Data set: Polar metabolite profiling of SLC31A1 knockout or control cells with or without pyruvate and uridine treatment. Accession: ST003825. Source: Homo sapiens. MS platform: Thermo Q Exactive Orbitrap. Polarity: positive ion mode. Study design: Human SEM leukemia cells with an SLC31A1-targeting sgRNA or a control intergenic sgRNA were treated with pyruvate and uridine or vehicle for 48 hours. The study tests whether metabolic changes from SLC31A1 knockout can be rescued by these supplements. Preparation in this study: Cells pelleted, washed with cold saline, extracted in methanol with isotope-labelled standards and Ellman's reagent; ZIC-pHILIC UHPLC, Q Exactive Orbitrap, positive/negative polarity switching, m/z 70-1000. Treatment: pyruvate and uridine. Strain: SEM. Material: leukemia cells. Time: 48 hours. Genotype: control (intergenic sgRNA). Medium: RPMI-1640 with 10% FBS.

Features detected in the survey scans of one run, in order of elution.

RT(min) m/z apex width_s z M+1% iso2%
10.51 370.132 1.8e5 14 - - -
10.51 424.107 1.2e5 85 - - -
10.51 545.112 3.3e4 8 - - -
10.53 364.097 2.4e5 41 - - -
10.53 319.063 2.2e5 43 - - -
10.53 184.048 1.4e5 15 - - -
10.53 318.080 8.2e4 70 - - -
10.53 363.031 7.4e4 15 - - -
10.53 404.059 6.6e4 47 - - -
10.53 360.054 5.5e4 21 - - -
10.53 403.097 4.9e4 21 - - -
10.53 598.141 4.2e4 11 - - -
10.53 346.056 4.0e4 24 - - -
10.56 261.071 2.8e5 14 - - -
10.56 227.055 2.7e5 14 - - -
10.56 318.092 2.1e5 14 - - -
10.56 289.054 2.1e5 27 - - -
10.56 348.055 1.8e5 18 - - -
10.56 431.077 1.4e5 39 - - -
10.56 415.083 1.1e5 17 - - -
10.56 389.069 1.0e5 55 - - -
10.56 388.029 6.7e4 12 - - -
10.56 399.103 5.7e4 46 - - -
10.56 354.101 5.7e4 62 - - -
10.56 286.055 5.6e4 37 - - -
10.56 476.114 4.6e4 11 - - -
10.56 232.042 4.4e4 15 - - -
10.56 294.117 4.1e4 6 - - -
10.56 243.060 4.0e4 6 - - -
10.56 455.120 3.9e4 17 - - -
10.56 332.096 3.6e4 15 - - -
10.56 475.068 3.5e4 11 - - -
10.56 505.118 3.5e4 30 - - -
10.56 179.034 3.4e4 17 - - -
10.58 304.065 3.2e5 20 1 13 -
10.58 276.071 2.4e5 38 - - -
10.58 426.123 2.3e5 68 - - -
10.58 305.049 2.0e5 23 - - -
10.58 367.096 1.9e5 62 - - -
10.58 263.076 1.8e5 74 - - -
10.58 274.056 1.6e5 29 - - -
10.58 259.044 1.5e5 27 - - -
10.58 301.052 1.4e5 14 - - -
10.58 271.044 1.1e5 56 - - -
10.58 245.065 9.3e4 80 - - -
10.58 378.101 8.1e4 67 - - -
10.58 300.091 7.7e4 33 - - -
10.58 438.094 7.4e4 57 - - -
10.58 139.039 6.7e4 21 - - -
10.58 421.108 5.6e4 46 - - -
10.58 320.096 5.1e4 15 - - -
10.58 295.084 4.9e4 26 - - -
10.58 209.044 4.9e4 30 - - -
10.58 164.128 4.5e4 20 - - -
10.58 377.117 4.2e4 6 - - -
10.58 460.129 4.0e4 38 - - -
10.58 114.055 4.0e4 14 - - -
10.58 113.023 3.7e4 8 - - -
10.61 338.071 2.0e5 29 - - -
10.61 167.034 1.6e5 18 - - -
10.61 252.993 1.4e5 20 - - -
10.61 213.039 1.3e5 21 - - -
10.61 282.081 1.2e5 17 - - -
10.61 265.055 1.2e5 12 - - -
10.61 306.081 1.1e5 38 - - -
10.61 383.117 8.5e4 35 - - -
10.61 225.039 7.8e4 23 - - -
10.61 209.077 7.3e4 50 - - -
10.61 361.075 7.0e4 40 - - -
10.61 377.070 6.7e4 99 - - -
10.61 486.125 6.3e4 20 - - -
10.61 321.081 5.5e4 56 - - -
10.61 392.968 5.4e4 12 - - -
10.61 449.103 5.4e4 82 - - -
10.61 247.044 5.2e4 20 - - -
10.61 313.051 5.1e4 20 - - -
10.61 362.069 5.0e4 12 - - -
10.61 211.024 4.8e4 17 - - -
10.61 677.086 4.3e4 11 - - -
10.61 241.034 4.3e4 46 - - -
10.61 315.070 4.2e4 26 - - -
10.61 496.110 4.0e4 15 - - -
10.61 468.114 4.0e4 30 - - -
10.61 431.092 4.0e4 21 - - -
10.61 323.060 3.8e4 15 - - -
10.61 146.045 3.5e4 33 - - -
10.61 151.039 3.4e4 8 - - -
10.61 136.039 3.0e4 20 - - -
10.63 275.040 3.1e5 15 - - -
10.63 350.070 2.7e5 59 1 15 -
10.63 261.060 2.0e5 24 - - -
10.63 447.017 1.6e5 14 - - -
10.63 334.076 1.4e5 15 - - -
10.63 349.086 1.4e5 21 - - -
10.63 279.070 1.4e5 41 - - -
10.63 441.065 1.4e5 17 - - -
10.63 373.074 1.2e5 62 - - -
10.63 403.084 1.0e5 84 - - -
10.63 476.032 9.5e4 12 - - -
10.63 310.076 9.5e4 64 - - -
10.63 458.022 8.8e4 9 - - -
10.63 287.039 7.1e4 30 - - -
10.63 205.082 7.0e4 14 - - -
10.63 241.067 6.8e4 38 - - -
10.63 183.029 5.4e4 30 - - -
10.63 171.029 5.4e4 35 - - -
10.63 303.070 5.2e4 67 - - -
10.63 137.023 5.2e4 23 - - -
10.63 446.021 5.2e4 6 - - -
10.63 388.086 5.2e4 119 - - -
10.63 173.044 5.1e4 20 - - -
10.63 355.065 4.8e4 125 - - -
10.63 439.019 4.8e4 15 - - -
10.63 376.096 4.6e4 14 - - -
10.63 420.112 4.1e4 15 - - -
10.63 95.060 3.8e4 11 - - -
10.63 454.997 3.7e4 8 - - -
10.63 125.023 3.5e4 11 - - -
10.63 222.061 3.5e4 12 - - -
10.66 411.112 2.8e5 20 - - -
10.66 219.050 2.7e5 12 - - -
10.66 312.092 1.5e5 46 - - -
10.66 277.055 1.5e5 38 - - -
10.66 258.060 1.4e5 38 - - -
10.66 448.119 1.1e5 30 - - -
10.66 246.985 1.0e5 15 - - -
10.66 331.076 1.0e5 26 - - -
10.66 345.080 8.0e4 91 - - -
10.66 348.091 7.7e4 55 - - -
10.66 185.044 7.1e4 21 - - -
10.66 389.081 6.3e4 9 - - -
10.66 327.070 5.1e4 49 - - -
10.66 195.029 5.1e4 47 - - -
10.66 480.133 4.9e4 102 - - -
10.66 402.112 3.4e4 18 - - -
10.68 363.091 2.3e5 63 - - -
10.68 365.105 1.2e5 30 - - -
10.68 201.039 1.1e5 18 - - -
10.68 396.092 6.0e4 17 - - -
10.68 428.072 5.8e4 12 - - -
10.68 423.123 5.2e4 38 - - -
10.68 215.066 3.6e4 33 - - -
10.68 464.137 3.2e4 12 - - -
10.71 330.102 4.1e5 15 1 12 -
10.71 128.034 1.6e5 21 - - -
10.71 387.063 1.1e5 29 - - -
10.71 313.066 1.0e5 23 - - -
10.71 464.100 5.7e4 15 - - -
10.71 316.065 5.0e4 82 - - -
10.71 426.067 4.7e4 18 - - -
10.71 273.037 4.4e4 8 - - -
10.71 171.186 4.2e4 163 - - -
10.71 168.011 3.9e4 15 - - -
10.71 241.154 3.2e4 9 - - -
10.74 141.018 2.8e5 17 - - -
10.74 589.042 2.8e5 14 1 20 -
10.74 295.065 2.6e5 14 - - -
10.74 567.059 1.2e5 14 - - -
10.74 155.081 8.5e4 216 - - -
10.74 387.033 7.4e4 24 - - -
10.74 317.060 6.9e4 20 - - -
10.74 398.071 5.3e4 40 - - -
10.74 351.031 4.2e4 8 - - -
10.76 155.034 1.1e5 23 - - -
10.76 746.094 7.5e4 14 - - -
10.76 597.998 6.7e4 23 - - -
10.76 358.133 6.0e4 12 - - -
10.76 180.050 5.8e4 14 - - -
10.76 445.977 3.3e4 419 - - -
10.79 381.081 2.1e5 24 - - -
10.79 447.074 8.4e4 47 - - -
10.79 993.039 5.5e4 9 - - -
10.79 286.076 4.5e4 17 - - -
10.79 458.130 3.6e4 9 - - -
10.81 391.043 1.2e5 14 - - -
10.81 231.050 9.4e4 24 - - -
10.81 274.971 5.0e4 14 - - -
10.81 638.040 3.9e4 8 - - -
10.84 97.028 3.2e5 17 - - -
10.84 809.006 2.9e5 12 1 24 -
10.84 97.027 1.7e5 17 - - -
10.84 826.034 1.3e5 11 - - -
10.84 463.107 1.2e5 43 - - -
10.84 452.102 8.9e4 99 - - -
10.84 486.015 6.6e4 11 - - -
10.84 570.996 6.4e4 17 - - -
10.84 464.974 6.3e4 20 - - -
10.84 292.982 5.9e4 12 - - -
10.84 450.066 4.6e4 34 - - -
10.86 468.004 3.3e5 14 1 22 -
10.86 508.002 2.0e5 18 - - -
10.86 634.996 1.4e5 15 - - -
10.86 830.989 1.2e5 12 - - -
10.86 335.071 1.2e5 14 - - -
10.86 480.097 9.3e4 20 - - -
10.86 448.972 9.0e4 18 - - -
10.86 442.964 7.9e4 18 - - -
10.86 407.128 6.8e4 15 - - -
10.86 529.971 6.6e4 17 - - -
10.86 307.032 5.7e4 14 - - -
10.86 227.066 5.1e4 20 - - -
10.86 113.035 4.6e4 12 - - -
10.86 452.321 4.0e4 438 - - -
10.86 98.096 3.3e4 26 - - -
10.86 254.087 3.1e4 15 - - -
10.89 463.071 2.6e5 17 1 16 -
10.89 280.066 1.4e5 17 - - -
10.89 164.055 1.0e5 14 - - -
10.89 485.053 8.1e4 15 - - -
10.89 523.129 7.3e4 63 - - -
10.89 292.066 6.6e4 44 - - -
10.89 263.087 4.9e4 38 - - -
10.89 207.061 4.4e4 29 - - -
10.89 426.977 3.7e4 6 - - -
10.89 222.097 3.3e4 21 - - -
10.89 524.955 3.3e4 9 - - -
10.91 338.003 9.0e4 14 - - -
10.91 134.045 5.7e4 12 - - -
10.91 95.060 3.2e4 141 - - -
10.91 214.180 2.7e4 12 - - -
10.94 768.059 7.1e4 11 - - -
10.94 363.067 6.5e4 18 - - -
10.94 177.051 6.0e4 12 - - -
10.94 115.050 3.7e4 196 - - -
10.94 337.019 3.6e4 15 - - -
10.94 129.066 3.2e4 70 - - -
10.96 152.057 2.5e5 15 - - -
10.96 247.056 1.4e5 11 - - -
10.96 333.043 1.4e5 60 - - -
10.96 370.096 1.1e5 28 - - -
10.96 386.046 9.9e4 14 - - -
10.96 359.069 8.7e4 14 - - -
10.96 417.064 5.3e4 122 - - -
10.96 374.091 5.0e4 49 - - -
10.96 334.087 4.8e4 15 - - -
10.96 303.047 4.7e4 17 - - -
10.96 386.092 3.8e4 35 - - -
10.96 116.107 3.7e4 29 - - -
10.96 421.096 3.2e4 14 - - -
10.99 475.068 1.8e5 17 - - -
10.99 319.112 5.7e4 14 - - -
10.99 382.096 3.1e4 17 - - -
11.02 249.108 3.4e5 6 - - -
11.02 258.110 2.3e5 6 - - -
11.02 375.113 7.4e4 12 - - -
11.02 538.140 4.3e4 72 - - -
11.02 491.043 3.9e4 12 - - -
11.02 143.081 3.2e4 17 - - -
11.04 524.124 1.8e5 18 1 23 -
11.04 229.045 7.6e4 15 - - -
11.04 498.145 6.3e4 32 - - -
11.04 299.037 5.4e4 55 - - -
11.07 388.144 1.8e5 17 - - -
11.07 325.076 1.6e5 15 - - -
11.07 181.008 1.4e5 26 - - -
11.07 435.075 1.0e5 38 - - -
11.07 330.081 7.7e4 15 - - -
11.07 379.086 7.4e4 154 - - -
11.07 463.088 4.4e4 12 - - -
11.07 342.081 3.4e4 20 - - -
11.07 464.138 3.3e4 14 - - -
11.09 472.128 3.0e5 126 - - -
11.09 243.050 2.6e5 14 - - -
11.09 327.079 2.6e5 11 - - -
11.09 381.042 1.9e5 15 - - -
11.09 350.155 1.3e5 14 - - -
11.09 412.107 7.5e4 51 - - -
11.09 330.028 7.3e4 32 - - -
11.09 375.052 6.9e4 23 - - -
11.09 425.083 6.3e4 15 - - -
11.09 355.097 5.9e4 31 - - -
11.09 503.102 5.3e4 67 - - -
11.09 343.052 4.9e4 12 - - -
11.09 372.091 3.8e4 17 - - -
11.09 168.066 3.3e4 23 - - -
11.09 223.024 3.2e4 9 - - -
11.09 158.045 3.2e4 29 - - -
11.09 457.057 3.2e4 8 - - -
11.12 160.076 7.8e4 57 - - -
11.12 112.049 7.8e4 14 - - -
11.12 462.145 5.9e4 17 - - -
11.12 206.114 4.9e4 32 - - -
11.12 287.087 4.5e4 11 - - -
11.12 163.133 3.2e4 20 - - -
11.14 265.055 6.4e4 12 - - -
11.14 175.181 3.9e4 15 - - -
11.19 460.129 6.5e4 44 - - -
11.19 353.087 5.8e4 20 - - -
11.19 482.002 3.1e4 12 - - -
11.19 84.064 2.7e4 17 - - -
11.22 426.006 3.7e5 15 1 8 -
11.22 354.083 2.3e5 18 - - -
11.22 288.071 1.0e5 21 - - -
11.22 467.020 9.1e4 14 - - -
11.22 807.037 6.4e4 9 - - -
11.22 556.148 4.8e4 86 - - -
11.22 532.131 4.1e4 9 - - -
11.22 463.991 4.0e4 8 - - -
11.22 808.020 3.8e4 12 - - -
11.22 150.055 3.4e4 11 - - -
11.22 429.086 2.8e4 9 - - -
11.24 112.051 1.7e5 15 - - -
11.24 346.087 1.5e5 17 - - -
11.24 359.038 6.6e4 18 - - -
11.24 521.113 6.5e4 87 - - -
11.24 542.116 4.9e4 15 - - -
11.24 465.084 3.8e4 37 - - -
11.24 179.064 3.5e4 17 - - -
11.24 410.092 3.3e4 15 - - -
11.24 514.120 3.0e4 14 - - -
11.24 505.118 2.9e4 18 - - -
11.27 381.102 8.6e4 69 - - -
11.27 427.098 7.1e4 25 - - -
11.27 422.091 5.3e4 81 - - -
11.27 445.109 5.0e4 25 - - -
11.27 560.123 4.7e4 18 - - -
11.27 290.269 3.2e4 11 - - -
11.27 160.133 3.1e4 11 - - -
11.27 441.980 2.8e4 9 - - -
11.27 392.062 2.8e4 21 - - -
11.30 706.078 1.3e5 26 - - -
11.30 236.124 9.6e4 15 - - -
11.30 705.934 7.6e4 38 - - -
11.30 823.591 5.3e4 46 - - -
11.30 175.144 5.1e4 20 - - -
11.30 384.112 4.7e4 60 - - -
11.30 423.124 3.6e4 15 - - -
11.30 218.066 2.7e4 34 - - -
11.32 706.221 1.0e5 40 - - -
11.32 383.092 9.4e4 31 - - -
11.32 438.095 6.6e4 75 - - -
11.32 430.118 4.8e4 55 - - -
11.32 617.693 4.5e4 20 - - -
11.32 202.119 4.3e4 28 - - -
11.35 507.097 1.7e5 20 - - -
11.35 247.045 1.3e5 17 - - -
11.35 645.127 1.1e5 15 - - -
11.35 618.194 7.6e4 34 - - -
11.35 291.032 6.3e4 17 - - -
11.35 473.131 5.3e4 40 - - -
11.35 394.095 5.0e4 63 - - -
11.35 302.097 4.9e4 17 - - -
11.35 329.048 4.6e4 41 - - -
11.35 444.077 4.2e4 12 - - -
11.35 216.050 4.1e4 29 - - -
11.35 303.032 4.1e4 11 - - -
11.35 193.008 3.9e4 18 - - -
11.35 352.123 3.6e4 8 - - -
11.35 485.089 3.5e4 41 - - -
11.35 301.066 2.9e4 11 - - -
11.35 498.109 2.8e4 9 - - -
11.37 319.076 1.6e5 14 - - -
11.37 328.087 1.3e5 21 - - -
11.37 348.075 9.0e4 25 - - -
11.37 618.444 4.2e4 23 - - -
11.37 988.108 4.2e4 35 - - -
11.37 500.161 3.7e4 25 - - -
11.37 369.053 2.7e4 23 - - -
11.40 111.092 2.9e5 347 - - -
11.40 242.642 2.5e5 17 2 26 -
11.40 247.056 2.1e5 17 - - -
11.40 358.097 1.9e5 35 - - -
11.40 323.045 9.9e4 11 - - -
11.40 225.072 6.9e4 18 - - -
11.40 484.276 6.6e4 17 - - -
11.40 207.061 6.2e4 20 - - -
11.40 190.035 5.5e4 61 - - -
11.40 506.077 5.1e4 11 - - -
11.40 461.358 4.1e4 94 - - -
11.40 267.118 4.0e4 40 - - -
11.40 116.107 3.5e4 217 - - -
11.40 227.183 3.4e4 281 - - -
11.40 241.067 3.3e4 8 - - -
11.40 386.128 3.2e4 23 - - -
11.42 236.052 4.0e5 14 1 12 14
11.42 443.050 3.7e5 12 1 23 -
11.42 165.051 1.7e5 14 - - -
11.42 465.032 1.5e5 14 1 22 -
11.42 617.943 1.2e5 25 - - -
11.42 315.067 1.2e5 14 - - -
11.42 254.062 1.2e5 14 - - -
11.42 165.068 1.1e5 20 - - -
11.42 82.014 1.0e5 14 - - -
11.42 460.077 8.9e4 14 - - -
11.42 200.041 8.5e4 14 - - -
11.42 197.023 8.5e4 14 - - -
11.42 274.041 8.1e4 12 - - -
11.42 348.055 6.8e4 35 - - -
11.42 194.030 6.1e4 14 - - -
11.42 486.125 5.7e4 26 - - -
11.42 706.507 5.5e4 44 - - -
11.42 141.051 4.9e4 15 - - -
11.42 156.991 4.4e4 15 - - -
11.42 252.029 3.5e4 14 - - -
11.42 287.039 3.4e4 21 - - -
11.42 235.056 3.3e4 9 - - -
11.42 356.117 3.3e4 17 - - -
11.42 127.050 3.2e4 80 - - -
11.42 512.123 3.1e4 11 - - -
11.42 425.091 3.0e4 15 - - -
